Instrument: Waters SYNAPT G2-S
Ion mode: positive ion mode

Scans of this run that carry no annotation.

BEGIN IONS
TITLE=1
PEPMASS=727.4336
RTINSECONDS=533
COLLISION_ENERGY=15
346.0840 100
727.4430 77
560.9922 63
410.8420 60
727.4258 54
187.1257 54
661.8892 51
172.9974 49
420.7610 47
616.6505 47
184.8923 39
146.8446 37
337.0777 37
442.0977 37
END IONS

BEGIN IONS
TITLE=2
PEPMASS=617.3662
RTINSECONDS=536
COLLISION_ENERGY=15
617.3688 100
576.3299 6
517.3630 4
551.4374 4
474.4039 3
355.9266 3
571.5528 3
520.8112 3
544.9067 3
537.0465 3
171.0877 2
220.8639 2
427.2231 2
393.6942 2
END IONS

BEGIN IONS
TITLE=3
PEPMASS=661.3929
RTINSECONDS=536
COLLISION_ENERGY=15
661.4003 100
394.9640 24
651.7451 18
492.1077 18
189.0097 14
642.7406 13
323.1428 12
591.3213 12
400.8599 11
383.1418 11
573.3331 11
323.1212 10
591.4172 10
346.8845 9
END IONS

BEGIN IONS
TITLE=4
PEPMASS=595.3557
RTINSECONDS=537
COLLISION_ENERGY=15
595.3594 100
260.2356 8
186.8928 8
209.1176 8
498.2840 7
184.8902 7
385.7515 7
273.1079 7
197.2369 6
263.0322 5
461.9249 5
463.2506 5
422.6686 5
479.3425 5
END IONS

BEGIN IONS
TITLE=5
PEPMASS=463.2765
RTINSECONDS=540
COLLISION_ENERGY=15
463.2770 100
362.1190 5
221.9176 5
446.2226 4
227.0918 4
365.1080 3
435.2291 3
269.0941 3
272.0950 3
376.0473 3
287.1431 3
223.1826 3
461.3329 3
398.7433 2
END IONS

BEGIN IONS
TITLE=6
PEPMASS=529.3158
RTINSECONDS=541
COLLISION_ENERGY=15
529.3126 100
514.4771 26
225.0179 24
148.1202 19
444.8576 18
380.9153 17
524.2109 17
193.0225 16
355.1147 14
446.7534 14
331.2948 14
342.8218 14
399.0941 14
522.8398 13
END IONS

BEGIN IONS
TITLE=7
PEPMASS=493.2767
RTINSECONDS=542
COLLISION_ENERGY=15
451.2282 100
447.2235 72
185.8933 68
349.2424 68
171.0640 52
293.0177 52
202.8624 46
184.8860 44
448.7373 44
227.1933 38
288.9041 38
322.9158 38
242.8482 38
370.6783 36
END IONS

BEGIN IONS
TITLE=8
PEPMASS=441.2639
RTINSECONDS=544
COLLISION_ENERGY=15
178.8800 100
205.0556 87
193.0167 76
422.3476 70
145.1040 63
230.0508 61
226.8010 54
381.2532 54
301.1367 50
289.7405 46
383.4045 41
153.0873 36
132.9181 33
142.9810 33
END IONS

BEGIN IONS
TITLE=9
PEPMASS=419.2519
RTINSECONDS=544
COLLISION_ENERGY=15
360.2841 100
356.7075 88
257.9639 67
404.6892 59
375.2005 53
339.2784 51
386.8072 49
202.8878 45
361.1786 41
149.9843 39
200.1171 37
205.1006 37
359.3060 37
351.1575 35
END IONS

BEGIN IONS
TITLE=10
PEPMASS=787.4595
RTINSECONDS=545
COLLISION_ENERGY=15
787.4553 100
741.5784 33
640.9790 30
680.5516 27
596.6511 24
430.9464 23
491.3181 22
118.8933 21
444.0182 21
511.3066 21
644.3682 20
315.1859 19
618.1200 17
450.3728 16
END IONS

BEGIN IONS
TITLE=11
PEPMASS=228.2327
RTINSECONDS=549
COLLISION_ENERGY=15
124.0865 100
184.1111 82
106.0680 70
113.9719 55
214.1342 48
228.2356 48
156.0701 45
162.0456 45
142.0754 43
101.9638 41
109.0750 41
185.1109 34
184.0979 32
END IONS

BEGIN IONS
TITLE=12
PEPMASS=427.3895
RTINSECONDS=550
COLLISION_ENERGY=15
311.2920 100
261.1675 95
273.8847 86
231.0775 69
240.1515 64
217.1059 62
311.3024 62
185.1387 60
383.9378 57
301.1410 52
232.8957 48
371.1350 48
155.0372 45
216.8420 45
END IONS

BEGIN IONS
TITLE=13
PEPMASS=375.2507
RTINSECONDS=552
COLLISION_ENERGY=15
375.2523 100
222.1196 13
119.0856 11
335.1215 7
292.2005 6
147.0820 6
320.0511 6
339.8943 5
266.8105 4
349.1923 4
151.1729 4
214.9121 4
282.0843 4
345.1457 4
END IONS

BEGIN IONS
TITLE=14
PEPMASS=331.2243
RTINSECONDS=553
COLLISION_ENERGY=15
158.0721 100
117.0734 97
163.1161 83
247.1446 74
278.1230 71
316.2309 66
190.1593 63
178.8793 51
176.0690 49
212.8366 49
233.1206 49
116.8801 43
199.0891 43
240.2729 43
END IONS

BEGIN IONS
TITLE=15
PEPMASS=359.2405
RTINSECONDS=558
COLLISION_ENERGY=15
359.2421 100
176.1046 9
117.9858 6
313.1328 6
254.1651 5
174.1292 5
300.2309 4
162.0962 4
131.0850 4
268.3004 4
289.7429 4
354.7152 4
153.0708 4
341.1282 4
END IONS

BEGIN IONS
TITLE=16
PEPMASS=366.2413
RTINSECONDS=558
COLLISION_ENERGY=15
199.8671 100
282.8768 97
251.1290 77
144.0787 62
216.0894 62
326.9699 56
307.1503 51
116.0678 51
214.0919 49
212.1400 46
318.1080 44
282.8690 43
116.0613 41
151.1256 41
END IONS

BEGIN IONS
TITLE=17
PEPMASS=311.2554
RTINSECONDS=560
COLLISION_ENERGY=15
311.2556 100
207.0987 52
228.2379 31
279.1182 31
171.1120 30
241.1380 29
184.8903 28
256.0713 28
295.1744 26
171.0845 21
255.0829 21
199.1446 19
250.1228 19
154.0699 17
END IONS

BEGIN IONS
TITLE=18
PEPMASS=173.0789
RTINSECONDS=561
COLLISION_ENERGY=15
115.0545 100
157.0428 73
119.0606 54
146.0979 53
141.0735 49
155.1027 47
128.0723 39
146.0898 37
132.0552 35
104.0466 35
160.1139 29
130.0661 25
END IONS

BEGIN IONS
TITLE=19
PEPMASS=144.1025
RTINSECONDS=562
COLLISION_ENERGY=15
144.1030 100
130.0649 43
END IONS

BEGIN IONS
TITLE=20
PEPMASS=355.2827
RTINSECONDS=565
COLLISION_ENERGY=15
355.2821 100
116.0607 11
161.0185 6
172.8954 6
255.1592 6
295.1523 6
349.0004 4
121.1012 4
247.9776 4
224.1463 3
299.2824 3
233.2260 3
247.9468 3
312.2227 3
END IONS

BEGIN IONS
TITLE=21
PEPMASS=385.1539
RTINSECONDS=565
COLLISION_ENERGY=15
184.8949 100
326.8385 75
335.7290 71
361.6675 71
188.1393 69
269.2444 67
270.2492 66
184.8885 64
END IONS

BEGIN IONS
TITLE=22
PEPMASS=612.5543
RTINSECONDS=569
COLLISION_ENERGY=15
283.2619 100
255.2319 67
256.2363 55
328.0555 47
459.3079 42
398.8101 40
596.8607 39
601.6364 37
216.8378 34
184.8880 33
347.8701 32
542.8834 32
324.9240 31
144.9271 30
END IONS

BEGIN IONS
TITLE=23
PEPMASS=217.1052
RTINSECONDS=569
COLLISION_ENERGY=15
217.1017 100
117.0564 67
191.0861 55
217.1087 51
115.0551 44
121.1371 44
128.0604 43
149.1076 41
159.0659 39
125.0707 34
150.1028 32
123.0934 32
133.1030 29
158.0977 29
END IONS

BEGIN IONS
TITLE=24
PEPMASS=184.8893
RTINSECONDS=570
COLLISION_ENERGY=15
154.0888 100
128.0624 79
106.0625 74
127.0533 70
141.9832 65
144.0758 55
124.1120 53
102.9532 51
107.0616 44
141.9952 43
117.0572 35
158.0719 35
END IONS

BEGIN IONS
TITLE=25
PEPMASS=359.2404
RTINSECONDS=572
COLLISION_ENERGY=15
359.2403 100
224.0319 12
310.1425 5
346.2089 5
153.8845 5
250.0873 4
225.0045 4
247.0278 4
202.1318 4
319.2544 3
221.0959 3
181.0517 3
247.1275 3
180.1031 3
END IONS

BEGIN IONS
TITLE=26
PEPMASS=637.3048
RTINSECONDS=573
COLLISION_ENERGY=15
581.2375 100
112.0508 92
283.2616 79
637.3008 66
617.6870 63
582.2373 51
260.8689 50
551.6228 47
460.2479 46
219.0625 44
269.2440 42
347.0065 37
486.7050 37
365.9034 34
END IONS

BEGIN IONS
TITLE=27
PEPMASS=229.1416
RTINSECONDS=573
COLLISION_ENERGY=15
131.0632 100
203.1186 54
153.1683 54
160.0901 50
212.2379 50
130.0685 46
129.0452 40
184.8903 40
222.0498 40
146.0580 38
135.9206 37
124.0846 33
229.1406 30
189.1479 28
END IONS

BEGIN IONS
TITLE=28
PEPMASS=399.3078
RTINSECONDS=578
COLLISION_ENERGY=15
399.3081 100
283.2617 22
176.0667 13
163.1140 9
381.2998 7
204.8623 6
257.1667 6
301.1363 6
322.3571 6
112.9611 6
175.1206 6
338.2482 6
361.1983 5
355.1467 5
END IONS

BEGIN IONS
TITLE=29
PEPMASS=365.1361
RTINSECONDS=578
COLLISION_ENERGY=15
365.1382 100
184.8884 90
256.1211 61
131.0499 50
200.8648 50
301.1029 43
106.9512 43
284.1584 42
307.1501 40
241.1888 38
258.1420 38
285.2269 33
210.1062 29
171.1083 29
END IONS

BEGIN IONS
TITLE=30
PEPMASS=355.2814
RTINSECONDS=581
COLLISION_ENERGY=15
355.2816 100
318.2680 5
130.8303 5
313.2166 5
273.2054 4
196.0355 4
189.0186 4
198.1003 4
339.0122 3
172.0962 2
281.1180 2
313.8198 2
184.8918 2
158.0196 2
END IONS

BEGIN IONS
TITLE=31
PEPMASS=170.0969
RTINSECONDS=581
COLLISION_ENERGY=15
170.0984 100
144.0809 27
153.1719 27
152.0591 24
152.0091 18
127.0576 17
145.0869 15
156.0804 15
128.0636 14
154.0642 13
116.1589 12
116.0513 12
159.1035 11
152.0635 9
END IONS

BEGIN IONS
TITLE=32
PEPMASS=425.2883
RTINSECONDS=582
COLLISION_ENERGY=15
425.2882 100
183.0657 48
315.1224 25
311.2969 21
281.0947 18
315.1144 18
225.8382 16
355.2435 16
273.0213 16
385.1848 16
360.7831 15
253.1515 14
345.1324 12
363.2438 12
END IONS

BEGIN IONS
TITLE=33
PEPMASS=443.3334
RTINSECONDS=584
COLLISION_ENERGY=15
443.3337 100
255.0553 13
371.1349 13
388.1369 12
268.1333 8
311.1339 8
186.9170 8
191.0270 8
184.8913 7
311.2943 7
353.9579 7
112.8947 6
330.1779 6
345.1511 6
END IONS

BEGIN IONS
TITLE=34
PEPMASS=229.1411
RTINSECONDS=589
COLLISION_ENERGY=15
170.0948 100
130.0640 92
188.1332 75
158.0965 70
188.1032 70
119.0605 70
174.1261 62
187.1214 62
188.0822 59
157.1015 59
189.0903 51
229.1431 51
132.0828 41
146.1001 38
END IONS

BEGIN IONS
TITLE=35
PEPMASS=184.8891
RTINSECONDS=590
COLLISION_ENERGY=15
156.0832 100
118.0636 72
167.0746 69
110.0582 59
172.1035 52
END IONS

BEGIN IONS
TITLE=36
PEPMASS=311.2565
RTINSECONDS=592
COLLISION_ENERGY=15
186.1271 100
169.0626 64
253.1225 64
211.0524 61
184.9790 59
189.0773 57
186.8867 52
207.0301 45
167.0587 43
184.8884 43
185.2119 41
195.8534 41
230.1348 36
270.1704 36
END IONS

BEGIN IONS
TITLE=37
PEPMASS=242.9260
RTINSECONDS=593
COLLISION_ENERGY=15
124.0858 100
181.0855 95
148.1104 87
197.1294 87
107.0870 82
188.1155 82
162.0999 59
155.0700 54
172.0846 54
197.0927 51
139.0903 49
144.0835 46
213.1151 46
171.0894 44
END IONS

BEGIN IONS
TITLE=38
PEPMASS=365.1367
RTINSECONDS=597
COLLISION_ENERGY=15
365.1374 100
229.1974 23
108.0708 21
162.9996 18
203.8631 16
307.1209 16
184.8912 16
265.1415 16
305.8105 15
150.0572 13
361.9532 13
163.1455 11
275.1047 10
193.8249 10
END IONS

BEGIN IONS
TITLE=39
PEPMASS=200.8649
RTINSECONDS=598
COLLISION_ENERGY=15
160.0863 100
132.1029 97
145.0523 79
186.1019 77
147.0792 66
115.8887 64
116.0512 62
159.0941 62
169.0820 59
170.0720 54
189.1087 51
189.1177 46
163.0308 44
191.8007 36
END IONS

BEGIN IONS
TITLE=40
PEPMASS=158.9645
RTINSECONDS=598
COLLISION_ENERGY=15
119.0272 100
146.0716 71
140.0490 65
143.0676 63
115.0530 55
147.0808 55
139.0502 49
143.0597 49
142.0655 43
END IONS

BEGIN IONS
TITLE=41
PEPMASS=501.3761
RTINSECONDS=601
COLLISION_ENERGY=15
501.3712 100
462.1617 15
184.8919 12
318.1414 9
336.1054 9
480.0005 8
311.1248 7
191.0370 7
236.1564 6
433.1972 6
306.9428 6
459.1649 6
222.9083 6
460.3938 6
END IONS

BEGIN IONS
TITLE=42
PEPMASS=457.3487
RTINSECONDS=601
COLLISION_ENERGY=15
457.3516 100
184.8898 11
337.3125 6
351.1697 3
187.0938 3
339.2499 3
412.4594 3
388.6667 3
286.0026 2
324.1223 2
291.0734 2
175.1116 2
229.1571 2
227.1276 2
END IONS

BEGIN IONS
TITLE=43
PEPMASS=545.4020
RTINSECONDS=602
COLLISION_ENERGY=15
545.4070 100
545.3976 93
172.9825 42
292.3635 28
479.1523 26
239.1607 25
271.1539 25
472.6919 24
284.8285 23
227.9452 20
158.9617 20
179.0356 20
340.9545 20
106.9512 20
END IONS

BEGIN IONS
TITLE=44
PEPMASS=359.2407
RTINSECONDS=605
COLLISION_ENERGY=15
359.2395 100
184.9766 5
268.3016 4
180.2240 4
303.1201 4
318.1722 3
313.1998 3
213.8644 3
231.0972 3
255.2114 2
302.1126 2
133.0753 2
328.9636 2
298.0710 2
END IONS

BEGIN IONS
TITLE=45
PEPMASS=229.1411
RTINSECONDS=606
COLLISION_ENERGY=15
130.0685 100
149.0813 89
161.1118 87
123.0887 76
147.0792 74
137.0925 63
174.1290 60
132.0854 55
148.0849 53
128.0649 52
172.1075 52
141.8493 52
125.0844 50
148.0726 50
END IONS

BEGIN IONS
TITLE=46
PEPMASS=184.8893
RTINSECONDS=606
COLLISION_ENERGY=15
159.0994 100
144.0784 97
145.0770 97
127.0572 91
169.0872 88
114.0352 79
116.0622 73
183.0953 60
159.0895 58
142.0661 48
119.0724 45
155.0860 45
END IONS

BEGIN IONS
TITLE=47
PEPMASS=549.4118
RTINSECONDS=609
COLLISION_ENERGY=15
299.3512 100
298.3484 96
380.7281 55
530.3432 51
363.1105 45
200.0283 41
144.9295 35
435.1974 35
362.8284 32
298.3414 29
307.1178 28
515.9678 28
244.0604 27
381.8249 27
END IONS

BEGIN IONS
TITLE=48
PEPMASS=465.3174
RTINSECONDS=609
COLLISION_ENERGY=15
331.1790 100
310.7447 92
217.8371 62
271.1535 60
106.0648 59
108.0819 56
267.1666 56
343.1699 56
325.1993 49
244.8557 47
404.3195 47
216.8343 45
125.0951 43
343.1283 41
END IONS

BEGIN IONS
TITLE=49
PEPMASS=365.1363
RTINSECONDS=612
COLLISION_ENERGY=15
365.1368 100
265.8680 77
131.0625 51
177.0424 51
351.1639 51
342.3958 45
117.1132 43
327.1892 38
170.9389 36
180.1823 36
328.1201 36
218.1549 32
272.2706 32
200.8660 30
END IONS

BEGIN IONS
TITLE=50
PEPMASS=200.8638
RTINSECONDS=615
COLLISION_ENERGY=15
133.0761 100
162.0993 95
161.0923 67
145.0901 62
160.1100 56
172.1131 56
123.0780 54
146.0791 50
120.0160 49
END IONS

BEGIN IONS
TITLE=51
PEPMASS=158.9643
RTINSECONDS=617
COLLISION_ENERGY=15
122.0865 100
104.0505 83
135.0892 69
129.0704 67
142.0667 64
131.0600 47
119.0749 47
118.0674 42
END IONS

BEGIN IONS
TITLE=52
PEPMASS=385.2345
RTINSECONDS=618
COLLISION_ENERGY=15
324.3200 100
281.1031 97
243.2962 92
219.0060 86
219.1749 65
231.1039 65
345.2357 65
385.2324 62
151.1234 59
273.0285 57
288.0391 54
182.8935 51
230.0921 51
376.4461 51
END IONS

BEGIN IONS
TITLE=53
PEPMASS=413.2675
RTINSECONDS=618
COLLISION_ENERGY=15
369.2595 100
373.1626 96
299.1692 86
169.9096 82
349.1717 82
173.1345 75
317.1156 71
150.1136 71
305.8551 68
312.9039 68
262.9503 64
215.2753 61
195.1003 57
373.2348 57
END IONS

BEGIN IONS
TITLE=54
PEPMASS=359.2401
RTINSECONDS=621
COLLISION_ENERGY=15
359.2413 100
277.1098 7
176.1097 7
330.2366 6
224.0314 6
263.1273 5
319.1673 5
341.3661 5
304.1443 4
273.1319 4
315.1429 4
185.9840 4
117.0705 4
185.1059 4
END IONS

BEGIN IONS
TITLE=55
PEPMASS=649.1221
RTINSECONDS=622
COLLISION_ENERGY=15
106.9533 100
393.2184 79
184.8902 74
396.9365 67
446.7882 65
207.9013 63
577.8170 63
598.7373 60
488.3554 58
502.3885 58
384.7550 56
540.1795 56
231.0664 55
378.9013 53
END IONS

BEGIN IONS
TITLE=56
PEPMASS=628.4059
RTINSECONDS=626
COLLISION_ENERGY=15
560.3601 100
405.4455 80
371.1414 75
211.0911 70
544.1110 70
593.3594 66
565.9979 59
179.0246 57
530.6096 57
443.4402 52
535.8323 48
217.0275 45
223.0668 45
443.1840 45
END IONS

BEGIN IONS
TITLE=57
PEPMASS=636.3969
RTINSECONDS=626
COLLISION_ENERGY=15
213.0141 100
407.1674 75
454.7699 70
283.2627 67
602.7484 63
524.8495 51
363.9282 49
618.8820 47
361.1473 46
373.1182 44
209.0253 42
367.1356 42
438.7965 40
226.9502 39
END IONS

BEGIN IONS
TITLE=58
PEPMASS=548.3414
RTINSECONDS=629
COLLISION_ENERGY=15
184.8917 100
345.0522 81
381.9462 76
142.9707 64
287.8407 60
158.9656 57
332.2700 55
419.0318 55
464.7140 55
548.3449 55
525.9429 52
404.1712 50
527.0107 50
225.0103 45
END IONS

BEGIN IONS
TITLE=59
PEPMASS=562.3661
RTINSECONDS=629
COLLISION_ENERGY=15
365.8064 100
389.2235 85
343.2798 82
520.6883 77
122.9259 74
264.9659 72
224.0330 67
441.9932 62
554.2977 62
284.2612 59
291.1069 59
209.8823 54
216.1849 51
304.8582 51
END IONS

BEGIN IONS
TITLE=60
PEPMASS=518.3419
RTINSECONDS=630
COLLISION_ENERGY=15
518.3420 100
204.1275 25
392.1469 25
474.2314 25
363.4007 23
106.9488 23
255.0613 22
132.9880 18
272.8007 18
128.0746 17
105.0394 16
178.0016 15
112.8943 15
184.8885 14
END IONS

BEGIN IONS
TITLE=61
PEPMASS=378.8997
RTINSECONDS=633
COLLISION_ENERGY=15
217.9021 100
224.0288 100
196.9960 93
204.2484 93
131.0668 73
159.0472 73
337.0094 53
123.1188 47
214.0605 47
END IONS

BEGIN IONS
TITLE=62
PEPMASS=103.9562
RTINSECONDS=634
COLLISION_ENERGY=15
104.4191 100
END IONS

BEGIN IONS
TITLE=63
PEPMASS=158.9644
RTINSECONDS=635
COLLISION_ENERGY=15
142.0681 100
147.1075 88
144.0829 67
143.0737 63
END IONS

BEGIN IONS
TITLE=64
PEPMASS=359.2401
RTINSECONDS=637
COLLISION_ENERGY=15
359.2442 100
359.2350 63
176.1059 8
272.1480 6
170.0493 5
267.1670 5
265.7474 4
317.2408 4
268.3038 4
346.0967 4
126.0300 3
123.9117 3
353.0306 3
105.0700 3
END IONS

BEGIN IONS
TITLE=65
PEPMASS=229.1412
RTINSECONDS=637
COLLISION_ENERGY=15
187.0337 100
203.1592 80
187.1214 54
172.0939 52
189.1148 48
145.0726 46
148.0048 46
123.0928 43
160.1121 43
188.0965 43
130.0660 41
148.0868 39
229.1377 39
161.0876 39
END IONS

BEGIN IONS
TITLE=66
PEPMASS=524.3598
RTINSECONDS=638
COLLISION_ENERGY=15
524.3621 100
252.8777 16
505.2995 12
101.0571 12
227.1967 12
445.7909 11
309.1695 10
185.8914 10
112.8969 9
184.8837 8
184.9626 8
416.7804 8
417.4324 8
173.0779 8
END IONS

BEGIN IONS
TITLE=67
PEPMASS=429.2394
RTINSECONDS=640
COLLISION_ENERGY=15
207.0709 100
347.1537 93
311.2906 90
296.9373 75
402.4540 73
311.3004 62
158.9634 56
283.2643 45
367.7447 45
229.0849 42
396.0435 42
293.1989 40
309.0798 38
366.7940 38
END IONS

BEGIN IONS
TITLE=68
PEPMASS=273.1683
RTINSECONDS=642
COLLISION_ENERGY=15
273.1659 100
176.1432 22
171.1166 15
184.1467 12
231.1365 12
167.0785 10
214.1417 10
END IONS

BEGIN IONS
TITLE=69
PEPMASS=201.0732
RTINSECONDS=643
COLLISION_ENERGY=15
186.1301 100
100.9895 73
115.0598 64
184.1140 55
176.1101 50
159.0934 45
160.0841 39
186.0889 34
END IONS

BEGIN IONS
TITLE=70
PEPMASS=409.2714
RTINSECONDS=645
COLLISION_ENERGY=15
331.1330 100
216.7998 74
388.0166 61
311.2875 52
218.8327 44
393.2901 44
267.8762 30
398.0229 30
213.0752 26
END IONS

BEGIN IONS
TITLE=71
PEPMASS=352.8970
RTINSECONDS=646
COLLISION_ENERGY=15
190.1027 100
132.0778 68
163.0788 63
290.2276 56
331.7054 49
259.1671 46
219.0584 39
178.0914 37
216.8359 37
313.1776 37
END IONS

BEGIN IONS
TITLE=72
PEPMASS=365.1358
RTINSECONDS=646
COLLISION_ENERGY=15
365.1405 100
240.9336 69
177.9901 66
363.3074 57
294.1536 54
259.1690 43
END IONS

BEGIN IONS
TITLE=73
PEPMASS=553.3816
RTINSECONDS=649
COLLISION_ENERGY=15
553.3819 100
158.9617 6
283.0690 5
499.3172 5
225.1627 3
184.9810 3
218.8627 3
322.9661 3
515.2017 3
272.9327 2
214.0131 2
449.2509 2
510.4462 2
390.1807 2
END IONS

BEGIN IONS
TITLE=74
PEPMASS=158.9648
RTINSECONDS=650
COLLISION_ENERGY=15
115.0551 100
130.0638 96
145.0766 96
122.0722 94
131.0625 86
117.0564 71
END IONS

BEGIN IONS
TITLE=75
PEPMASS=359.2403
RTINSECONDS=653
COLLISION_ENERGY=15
359.2410 100
191.1230 11
189.0517 7
273.2021 6
295.3134 6
342.2457 5
306.1067 5
257.1879 4
175.0299 4
166.9722 3
151.1093 3
287.0643 3
186.9123 3
266.1638 3
END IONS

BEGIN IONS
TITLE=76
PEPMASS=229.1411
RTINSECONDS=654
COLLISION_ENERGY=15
229.1422 100
212.1445 98
161.1084 89
174.1256 83
122.0737 77
107.0597 64
109.0064 57
175.1340 55
186.1021 53
135.0917 43
200.1333 40
213.1581 38
124.0700 38
145.0849 36
END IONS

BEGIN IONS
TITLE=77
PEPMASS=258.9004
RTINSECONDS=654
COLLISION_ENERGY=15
190.1324 100
162.1279 95
162.1044 81
202.1443 81
205.1070 65
183.0862 62
203.9377 62
151.1108 54
177.0877 46
221.1563 43
245.0788 43
174.0920 41
187.1259 38
END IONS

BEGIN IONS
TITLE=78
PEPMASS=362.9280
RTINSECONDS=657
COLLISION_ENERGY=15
304.1361 100
296.1028 81
288.6839 73
208.0723 68
291.2189 68
244.1008 65
172.9398 59
241.8333 51
341.1161 51
325.1593 49
305.1593 43
168.9761 41
274.2546 41
END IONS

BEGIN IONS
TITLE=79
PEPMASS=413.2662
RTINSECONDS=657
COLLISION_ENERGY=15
150.9753 100
151.9877 93
413.2676 83
213.0110 67
107.0863 61
316.2652 49
283.2669 40
333.8838 37
371.1641 37
231.1202 35
186.0406 33
232.8059 30
222.9066 28
328.0729 26
END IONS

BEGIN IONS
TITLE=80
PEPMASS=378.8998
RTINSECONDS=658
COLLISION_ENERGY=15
212.1525 100
283.1269 78
319.2288 76
108.0518 59
183.0938 56
125.0676 51
185.8936 51
216.8512 51
224.0236 46
162.0489 46
209.0938 44
227.1570 39
364.0221 39
305.2068 34
END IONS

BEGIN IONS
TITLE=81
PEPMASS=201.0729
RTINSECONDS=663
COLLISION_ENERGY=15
188.1138 100
121.0749 83
158.0845 76
185.8245 65
114.9565 63
187.1011 61
120.0839 50
173.1037 46
172.0870 43
186.0903 39
120.0565 35
186.1003 35
END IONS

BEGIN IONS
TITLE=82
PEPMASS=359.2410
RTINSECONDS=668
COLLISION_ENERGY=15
359.2418 100
185.8892 7
311.2239 6
355.2913 6
313.2039 5
265.7360 5
302.3708 5
188.1508 4
159.0890 4
172.1103 4
119.0847 4
313.7673 4
344.2637 4
166.8416 3
END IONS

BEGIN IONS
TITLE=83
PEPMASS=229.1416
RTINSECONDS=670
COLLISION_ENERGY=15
229.1405 100
132.0812 83
202.1349 81
162.1023 77
192.0776 73
174.1290 67
170.0862 63
173.0549 60
175.1224 54
133.0637 52
143.0492 50
146.0987 48
148.0854 46
173.0879 46
END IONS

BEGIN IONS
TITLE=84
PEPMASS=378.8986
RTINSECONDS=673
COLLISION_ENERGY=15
212.1219 100
243.1000 66
342.0329 62
224.0263 58
214.0988 56
175.9929 38
185.8911 38
230.1472 38
341.0208 38
294.7278 34
321.3852 32
159.1159 30
184.0765 30
294.9362 28
END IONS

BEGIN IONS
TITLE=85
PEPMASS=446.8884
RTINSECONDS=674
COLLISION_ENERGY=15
106.9518 100
242.9262 42
197.9741 41
324.3395 41
253.1344 37
369.3011 33
425.9925 33
158.9643 31
168.9879 30
217.9561 30
395.9195 28
413.2651 28
114.9933 26
184.8907 26
END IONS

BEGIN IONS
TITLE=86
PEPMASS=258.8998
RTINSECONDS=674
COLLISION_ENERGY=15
123.1216 100
145.0848 100
136.0879 84
152.0666 84
149.1298 60
175.1340 58
187.1069 58
189.0876 58
215.0880 51
121.0915 49
153.0735 46
200.1022 41
200.1072 40
150.1120 40
END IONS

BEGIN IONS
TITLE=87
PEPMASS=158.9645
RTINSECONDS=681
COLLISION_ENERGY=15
143.0752 100
113.0195 67
145.0941 56
141.0799 41
144.0652 38
134.0618 33
118.0059 32
118.0563 32
144.0757 32
146.0737 25
131.0720 24
END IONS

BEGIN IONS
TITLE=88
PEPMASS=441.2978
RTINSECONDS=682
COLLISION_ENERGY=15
441.2962 100
373.1171 89
132.9905 72
425.2792 50
126.9717 43
289.1824 41
300.1743 41
438.2111 41
254.1109 33
241.0123 31
192.9814 30
200.8675 30
238.9708 30
429.0159 30
END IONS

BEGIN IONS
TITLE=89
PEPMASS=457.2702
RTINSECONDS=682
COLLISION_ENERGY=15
457.2733 100
255.0123 91
323.1230 86
378.4203 77
208.0027 63
184.8884 54
259.9881 54
355.1363 49
224.0271 46
271.1607 46
255.0923 43
361.1753 40
END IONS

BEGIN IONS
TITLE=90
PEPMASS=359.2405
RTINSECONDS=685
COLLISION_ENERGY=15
359.2396 100
136.1097 6
276.3319 6
345.1038 5
132.1028 4
237.1329 4
260.0309 4
305.1552 4
265.2730 4
332.0656 3
119.0845 3
160.1132 3
209.1107 3
175.9911 2
END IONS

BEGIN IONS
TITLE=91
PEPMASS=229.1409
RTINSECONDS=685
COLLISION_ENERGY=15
229.1446 100
229.1380 53
160.0889 40
200.1176 31
174.1289 29
158.0985 24
146.0979 23
177.1145 23
149.0977 19
159.0867 18
197.0404 18
143.0741 17
149.0748 16
173.0818 16
END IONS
